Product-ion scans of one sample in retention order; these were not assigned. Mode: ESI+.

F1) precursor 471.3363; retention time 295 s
strong (>30%): 171.1378
medium (5-30%): 172.1411 453.3059
weak (<5%): 133.0847 454.3120 471.3352

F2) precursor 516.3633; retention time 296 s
strong (>30%): 171.1378
medium (5-30%): 89.0596 172.1410 497.3315 514.3588
weak (<5%): 133.0854 498.3381

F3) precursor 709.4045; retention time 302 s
strong (>30%): 709.3992
medium (5-30%): 171.1407 413.2634 651.3952 707.4053
weak (<5%): 103.0395 309.2581 409.2238 414.2584 508.2926 539.2823 547.1238 688.4228 706.4650

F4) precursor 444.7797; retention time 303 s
strong (>30%): 171.1375
medium (5-30%): 89.0595 127.1207 133.0889 144.0746 172.1419 174.0688 251.1453 353.2183
weak (<5%): 147.1179 177.1126 254.1484 265.1619 273.1647

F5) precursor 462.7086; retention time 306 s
strong (>30%): 321.0999 336.1236 391.1478 409.1574 414.1650
medium (5-30%): 278.0728 292.1001 297.1298 307.0977 325.1856 337.1184 373.1371 392.1350 460.2602

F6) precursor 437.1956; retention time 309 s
strong (>30%): 430.1352 437.1990
medium (5-30%): 93.0732 101.0576 161.1212 277.0059 390.0467 399.1689 409.1534 414.1549 416.1796 424.9153 431.2184 432.1373

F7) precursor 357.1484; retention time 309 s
strong (>30%): 357.1478
medium (5-30%): 159.0494 237.1847 253.2008 263.2284 295.8783 296.1646 309.3658 314.1960 332.2019 341.1949 353.1653
weak (<5%): 191.1035 355.2413

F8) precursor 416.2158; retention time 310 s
strong (>30%): 119.0848
medium (5-30%): 120.0897 135.0784
weak (<5%): 107.0853 130.0580 221.1576 391.1404 416.2165

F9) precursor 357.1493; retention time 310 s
strong (>30%): 91.0547 92.0537 121.0319 194.0753 212.1631 223.1680 235.1178 273.1718 314.1818 315.1895 332.1871 347.8011 355.1900 355.2445

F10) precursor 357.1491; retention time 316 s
strong (>30%): 357.1504
medium (5-30%): 105.9950 135.1128 149.1275 177.1634 183.0496 203.1711 251.2119 266.8949 291.1896 332.2004 334.8413 337.0381
weak (<5%): 314.1828

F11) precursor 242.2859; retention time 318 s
strong (>30%): 242.2855
medium (5-30%): 85.1006 119.0867 184.1818 226.2091
weak (<5%): 123.1175 158.0698

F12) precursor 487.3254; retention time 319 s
strong (>30%): 487.3293
medium (5-30%): 123.1217 159.1175 185.1307 233.1875 310.2087 340.7345 363.0746 383.0955 421.1441 444.1561 445.1527 463.1349 485.3240

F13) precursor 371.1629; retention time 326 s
strong (>30%): 371.1635
medium (5-30%): 91.0527 107.0868 136.9215 159.1255 177.1059 217.0398 268.2583 328.1828 337.2517 346.1642 346.2083 355.2248 369.2205

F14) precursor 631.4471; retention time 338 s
strong (>30%): 199.1689
medium (5-30%): 89.0599 200.1733 613.4149 631.4462
weak (<5%): 133.0874 177.1120 614.4208

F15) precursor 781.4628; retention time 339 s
strong (>30%): 781.4572
medium (5-30%): 89.0562 200.1736 283.1859 287.1237 397.1857 453.2035 493.7605 649.3619 688.5968 694.0157 699.1475 761.9703 779.5156

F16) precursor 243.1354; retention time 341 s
strong (>30%): 243.1351
medium (5-30%): 185.2075 219.8783 226.1716

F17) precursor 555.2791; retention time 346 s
strong (>30%): 555.2775
medium (5-30%): 135.1159 159.1222 171.1318 177.1295 213.1426 215.1894 221.1459 313.6881 319.1588 495.2605 496.2677 512.3142 553.3232

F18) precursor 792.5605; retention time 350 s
strong (>30%): 89.0588 117.0905 356.1958 372.1657 461.3292 790.5838 792.5703
medium (5-30%): 179.1441 233.1729 239.1495 385.1824 558.3354 582.1855 788.4506

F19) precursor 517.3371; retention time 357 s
strong (>30%): 517.3339
medium (5-30%): 117.0947 119.0848 203.1801 251.1110 408.2151 441.2879 449.1724 472.1717 514.3008 514.3459 515.0298 515.3087 515.3581

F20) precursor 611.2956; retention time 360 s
strong (>30%): 491.2664 549.3064 551.2849 609.3242
medium (5-30%): 133.0982 145.0998 147.1162 161.1350 200.1736 229.1953 371.2219 433.2709 492.2603 608.3492

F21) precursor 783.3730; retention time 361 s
strong (>30%): 723.3444 781.4068 783.3712
medium (5-30%): 135.1264 213.1419 408.2176 483.2633 543.2897 603.3290 663.3494 721.3234 721.3804 772.3264 780.9995

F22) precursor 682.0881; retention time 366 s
strong (>30%): 89.0596 133.0855 177.1124 221.1338 254.1465 333.2166 676.0714 680.1020 680.4318 682.0815
medium (5-30%): 87.0424 166.0900 188.0997 679.4127

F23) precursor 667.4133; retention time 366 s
strong (>30%): 89.0584 133.0859 177.1136 221.1400 451.2367 667.4083
medium (5-30%): 144.0818 199.1651 232.1297 247.2088 407.2042 495.2472 665.4113 665.7634

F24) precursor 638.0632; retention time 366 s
strong (>30%): 89.0585 133.0853 177.1135 221.1361
medium (5-30%): 87.0443 124.0796 155.1011 175.0934 199.1255 247.2035 257.8184 635.3356 636.0676 636.3998

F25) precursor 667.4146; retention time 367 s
strong (>30%): 89.0592 133.0844 166.0915 177.1113 221.1397 661.7341 665.7593
medium (5-30%): 121.0647 232.1337 247.2046 291.2307 407.2034 495.2608 665.4282

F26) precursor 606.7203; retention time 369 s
strong (>30%): 85.0995 89.0597 121.0642 133.0858 177.1126 247.2061 451.2321
medium (5-30%): 87.0427 166.0914 210.1181 221.1374 254.1439 291.2332 407.2022

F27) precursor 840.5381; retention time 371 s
strong (>30%): 840.5378
weak (<5%): 227.1998 228.2047 639.3606 836.5820 837.4947 837.5822 838.0052 838.5018

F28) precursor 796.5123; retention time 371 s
strong (>30%): 796.5131
weak (<5%): 227.2007 228.2054 595.3309 792.5582 793.4763 793.9826 794.4787

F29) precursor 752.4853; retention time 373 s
strong (>30%): 752.4862
weak (<5%): 227.2016 228.2046 551.3030 749.4493

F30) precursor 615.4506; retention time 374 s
strong (>30%): 227.2008
medium (5-30%): 133.0856 228.2043 597.4210 598.4239 615.4507
weak (<5%): 89.0595

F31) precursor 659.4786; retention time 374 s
strong (>30%): 227.2006
medium (5-30%): 89.0593 133.0856 228.2039 641.4460 659.4775
weak (<5%): 642.4506

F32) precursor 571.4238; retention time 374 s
strong (>30%): 227.2006
medium (5-30%): 228.2039 553.3958 571.4241
weak (<5%): 89.0592 133.0855 554.3978

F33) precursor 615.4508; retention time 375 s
strong (>30%): 227.2007
medium (5-30%): 133.0860 228.2039 597.4210 598.4232 615.4510
weak (<5%): 89.0591

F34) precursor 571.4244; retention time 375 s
strong (>30%): 227.2009
medium (5-30%): 228.2040 553.3958 571.4248
weak (<5%): 89.0590 133.0857 554.3992

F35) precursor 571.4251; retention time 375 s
strong (>30%): 227.2011
medium (5-30%): 228.2045 553.3954 571.4260
weak (<5%): 89.0598 133.0862 554.3993

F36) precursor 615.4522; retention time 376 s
strong (>30%): 227.2010
medium (5-30%): 228.2044 597.4214 615.4528
weak (<5%): 89.0593 133.0860 598.4259

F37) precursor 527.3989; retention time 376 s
strong (>30%): 227.2009
medium (5-30%): 228.2045 509.3700
weak (<5%): 133.0859 510.3738 527.3979

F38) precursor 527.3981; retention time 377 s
strong (>30%): 227.2009
medium (5-30%): 228.2041 509.3680 510.3725 527.3984

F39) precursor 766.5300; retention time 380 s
strong (>30%): 89.0596 247.2058 291.2342 766.5353
medium (5-30%): 133.0857 165.0905 177.1125 292.2319 739.9232 749.5153 763.4312 763.4800 763.5104 764.4988

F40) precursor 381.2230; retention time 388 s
strong (>30%): 80.9476 98.9819 109.1033 137.1322 163.1492 177.1107 179.1822 205.1051 226.2226 345.2414 379.2042 379.2465
medium (5-30%): 82.9426 180.0723

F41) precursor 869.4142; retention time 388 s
strong (>30%): 869.4041
medium (5-30%): 133.0860 143.0852 161.1348 247.2019 449.2867 630.3433 750.3705 809.3981 810.3740 810.4114 811.3989 867.4421 867.5214

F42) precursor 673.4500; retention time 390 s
strong (>30%): 673.4455
medium (5-30%): 89.0589 109.1023 165.0927 210.1195 256.1715 290.2196 309.2772 432.7274 636.3251 660.4030 670.9603 671.3372 671.4550

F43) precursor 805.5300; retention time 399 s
strong (>30%): 805.5270
weak (<5%): 129.0700 147.1121 159.1151 166.0917 173.1376 210.1153 236.1597 309.2656 326.2882 629.3642 751.3871 802.4749 802.5621

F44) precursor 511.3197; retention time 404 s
strong (>30%): 255.2326 511.3191
medium (5-30%): 89.0586 133.0837 227.1996 256.2377
weak (<5%): 131.0731 142.0238 177.1100 210.1156 257.2365 395.2300 509.3051 509.3390

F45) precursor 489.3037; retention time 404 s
strong (>30%): 255.2326 487.3603 489.3044
medium (5-30%): 89.0605 133.0857 177.1135 256.2357
weak (<5%): 81.0690 95.0871 211.2057 215.0459 293.2411 413.2959 486.3003

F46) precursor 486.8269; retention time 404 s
strong (>30%): 255.2330
medium (5-30%): 89.0589 133.0871 166.0874 177.1109 211.2115 256.2355 485.3067
weak (<5%): 188.0999 254.1441 333.1898 478.3239

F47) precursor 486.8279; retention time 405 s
strong (>30%): 255.2323 256.2370
medium (5-30%): 133.0847 177.1146 373.2083 485.2780 485.3027
weak (<5%): 89.0612 166.0922 188.1012 212.2134 332.2131 432.2444 476.8381

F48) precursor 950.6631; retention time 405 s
strong (>30%): 255.2318 950.6611
medium (5-30%): 89.0581 133.0857 177.1120 256.2355
weak (<5%): 299.2594 727.4081 947.6282

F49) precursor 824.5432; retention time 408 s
strong (>30%): 824.5425
weak (<5%): 255.2316 256.2356 595.3342 820.5869 821.6027

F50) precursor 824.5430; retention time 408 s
strong (>30%): 824.5433
weak (<5%): 255.2325 256.2364 595.3308 820.5919 821.5866

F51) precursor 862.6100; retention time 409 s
strong (>30%): 255.2316 862.6091
medium (5-30%): 133.0840 256.2350
weak (<5%): 89.0591 177.1105 257.2361 299.2562

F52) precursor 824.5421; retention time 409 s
strong (>30%): 824.5421
weak (<5%): 255.2324 257.2370 595.3303 820.5926

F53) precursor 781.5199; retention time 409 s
strong (>30%): 779.5134
medium (5-30%): 781.5209

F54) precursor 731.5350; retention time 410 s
strong (>30%): 255.2320
medium (5-30%): 133.0854 256.2354 713.5063 731.5359
weak (<5%): 89.0592 714.5082

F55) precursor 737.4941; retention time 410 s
strong (>30%): 735.4876
medium (5-30%): 737.4941

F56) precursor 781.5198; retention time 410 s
strong (>30%): 779.5129
medium (5-30%): 781.5204

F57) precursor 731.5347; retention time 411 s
strong (>30%): 255.2320
medium (5-30%): 89.0594 133.0851 256.2361 713.5045 731.5358

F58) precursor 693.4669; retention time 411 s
strong (>30%): 691.4610
medium (5-30%): 693.4677

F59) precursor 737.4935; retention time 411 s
strong (>30%): 735.4872
medium (5-30%): 737.4932

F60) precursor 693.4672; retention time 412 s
strong (>30%): 691.4605
medium (5-30%): 693.4670

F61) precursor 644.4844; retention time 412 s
strong (>30%): 255.2319 642.4789
medium (5-30%): 133.0858 256.2356 625.4511
weak (<5%): 89.0590 626.4551 644.4851

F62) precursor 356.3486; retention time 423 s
strong (>30%): 331.3061 338.3428
medium (5-30%): 85.1025 89.0418 95.0154 127.0852 128.1072 131.0874 162.9126 177.1064 199.1769 295.1642 313.2860 339.3423

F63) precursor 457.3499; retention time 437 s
strong (>30%): 457.3469
medium (5-30%): 133.0896 307.2639
weak (<5%): 81.0672 83.0815 154.1218 176.1389 178.9460 245.2192 275.1083 289.0104 336.1254 371.1813 455.3396

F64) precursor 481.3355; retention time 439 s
strong (>30%): 133.0851 283.2648
medium (5-30%): 89.0587 117.0900 124.0819 155.0997 177.1119 284.2614 479.3375
weak (<5%): 83.0882 152.1515 190.8230 199.1219 283.1882

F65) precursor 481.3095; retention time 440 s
strong (>30%): 283.2637 481.3071
medium (5-30%): 89.0598 133.0852 177.1106 284.2665
weak (<5%): 87.0444 155.0984 166.0905 221.1400 285.2685

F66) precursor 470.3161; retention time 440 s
strong (>30%): 283.2620 284.2683
medium (5-30%): 89.0585 123.1132 131.0856 133.0858 134.0860 135.0832 166.0930 210.1137 228.1196 396.7779 422.2529 470.3196

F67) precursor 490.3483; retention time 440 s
strong (>30%): 283.2635
medium (5-30%): 123.1148 133.0863 144.0732 284.2661 488.2975 488.8081
weak (<5%): 89.0606 113.1330 232.1343 307.2162 399.2736 472.4822 487.3021

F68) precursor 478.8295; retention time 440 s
strong (>30%): 283.2630
medium (5-30%): 89.0586 133.0868 239.2424 284.2673
weak (<5%): 80.0505 177.1138 188.1038 221.1336 294.2285

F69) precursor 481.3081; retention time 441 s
strong (>30%): 283.2632 481.3076
medium (5-30%): 89.0591 284.2661
weak (<5%): 133.0848 177.1136 221.1410 239.2379

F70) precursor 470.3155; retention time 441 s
strong (>30%): 283.2637 284.2653
medium (5-30%): 89.0592 95.0841 166.0898 239.2356 470.3219
weak (<5%): 133.0836 199.0963 285.2668 307.2201 329.2403 351.2012 467.3017

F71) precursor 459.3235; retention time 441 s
strong (>30%): 283.2625
medium (5-30%): 89.0602 133.0843 284.2669
weak (<5%): 83.0853 87.0453 95.0856 146.0967 177.1164 221.1394 285.2745 353.2192

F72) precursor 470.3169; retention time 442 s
strong (>30%): 283.2627
medium (5-30%): 109.0966 133.0851 232.1282 239.2400 284.2249 284.2670 428.4112 470.3154
weak (<5%): 113.1331 144.0749 210.1117 290.2532 437.2840

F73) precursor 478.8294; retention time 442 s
strong (>30%): 283.2637
medium (5-30%): 97.1010 133.0836 177.1109 178.1133 239.2357 284.2689 285.2632
weak (<5%): 98.9832 207.0517 289.1589 329.2327 411.2888 470.3166

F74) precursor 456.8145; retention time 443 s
strong (>30%): 89.0585 133.0843 283.2601
medium (5-30%): 111.1174 177.1149 207.1738 240.1151 243.1363 255.2330 284.2689 286.2676 307.1294 443.2651 455.2785

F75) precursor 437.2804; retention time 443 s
strong (>30%): 98.9844 283.2657 437.2867
medium (5-30%): 89.0583 109.0998 133.0848 177.1147 221.1375 233.0708 284.2438 318.2030 339.0991
weak (<5%): 81.0679 239.2372

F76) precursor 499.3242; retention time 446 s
strong (>30%): 499.3234
medium (5-30%): 121.1020 167.0999 177.1124 492.3206
weak (<5%): 89.0606 165.1696 261.2516 307.2773 309.2849 441.3184 442.3173 455.1914 496.5599

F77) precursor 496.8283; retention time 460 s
strong (>30%): 89.0585 494.5649 495.3276
medium (5-30%): 98.9861 115.0710 117.0891 133.0890 173.0079 177.1143 373.2162 375.3997 397.2560 476.9712 493.5381

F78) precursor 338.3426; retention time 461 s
strong (>30%): 338.3456
medium (5-30%): 125.0971 137.1295 152.1480 153.1262 177.1673 202.1628 207.2079 251.2314 268.2613 282.2822 303.3067 321.3192 336.1228

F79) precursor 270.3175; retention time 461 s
strong (>30%): 270.3156
medium (5-30%): 104.9187 155.1030 156.0108 187.1517

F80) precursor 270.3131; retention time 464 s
strong (>30%): 270.3148
medium (5-30%): 97.0989 151.8688
weak (<5%): 230.2536

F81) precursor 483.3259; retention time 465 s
strong (>30%): 481.3512
medium (5-30%): 162.9032 227.2070 305.1747 314.0968 349.0266 422.7341 446.3674 465.1336 477.8867 480.5528 481.2545 481.4358 481.5612

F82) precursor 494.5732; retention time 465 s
strong (>30%): 494.5680
medium (5-30%): 98.9760 134.0885 267.1783 269.0668 285.1789 291.3096 455.8723
weak (<5%): 117.0551 165.1227 175.1431 227.2408 281.1239 335.2478

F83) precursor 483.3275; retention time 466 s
strong (>30%): 481.3513 483.3264
medium (5-30%): 480.5534
weak (<5%): 133.0847 156.9562 171.0079 305.2891 331.2450 335.2020 344.2433 387.0209 464.3013 468.3401 481.2535

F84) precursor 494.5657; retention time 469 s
strong (>30%): 494.5646
medium (5-30%): 87.0429 89.0572 98.9831 171.1389 227.1964
weak (<5%): 157.1184 175.1460 282.2817 284.8138 291.2392 435.3487 440.0831 491.3792

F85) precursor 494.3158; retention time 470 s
strong (>30%): 227.2031 494.3112
medium (5-30%): 133.0867 158.1205 171.1339 172.1446 175.1471 228.2006 283.1229 297.2809 298.2830 435.3513 439.8349 477.3729

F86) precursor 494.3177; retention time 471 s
strong (>30%): 89.0606 171.1368 297.2740 311.2937 312.2967 494.3189
medium (5-30%): 98.9797 133.0842 165.0338 165.1710 200.1044 301.2473 311.2617 376.3268

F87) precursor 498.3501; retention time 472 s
strong (>30%): 89.0590 311.2937 312.2957 495.5712
medium (5-30%): 85.1059 111.0698 133.0855 177.1146 495.3171 495.8290 496.3195 496.5748 496.8245 498.3445

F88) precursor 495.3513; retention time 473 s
strong (>30%): 311.2933
medium (5-30%): 89.0588 133.0843 177.1118 221.1371 312.2973
weak (<5%): 80.0538 90.0632 98.9836 109.1004 134.0890 178.1146 199.1253 265.1664

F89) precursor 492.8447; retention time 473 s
strong (>30%): 311.2949
medium (5-30%): 80.0552 89.0593 133.0842 177.1142 297.2794 312.3014
weak (<5%): 81.0719 167.1552 199.1613 309.1983 491.3322

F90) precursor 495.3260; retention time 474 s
strong (>30%): 311.2944 495.3230
medium (5-30%): 89.0592 133.0854 177.1125 221.1379 312.2977
weak (<5%): 155.1029

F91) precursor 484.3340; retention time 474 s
strong (>30%): 311.2940
medium (5-30%): 85.1000 89.0578 117.0938 135.0837 210.1149 312.2960
weak (<5%): 109.0939 133.0881 166.0870 188.1115 267.2697 481.5716 482.5587

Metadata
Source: Homo sapiens
Acquired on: maXis impact HD
Preparation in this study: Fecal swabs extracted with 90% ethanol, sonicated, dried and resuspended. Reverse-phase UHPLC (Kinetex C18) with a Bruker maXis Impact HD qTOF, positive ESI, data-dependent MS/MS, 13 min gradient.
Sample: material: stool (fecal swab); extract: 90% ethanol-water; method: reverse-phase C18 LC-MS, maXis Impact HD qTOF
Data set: American Gut Phase 1 - Metabolomics
Tags: human, stool, fecal, metabolome
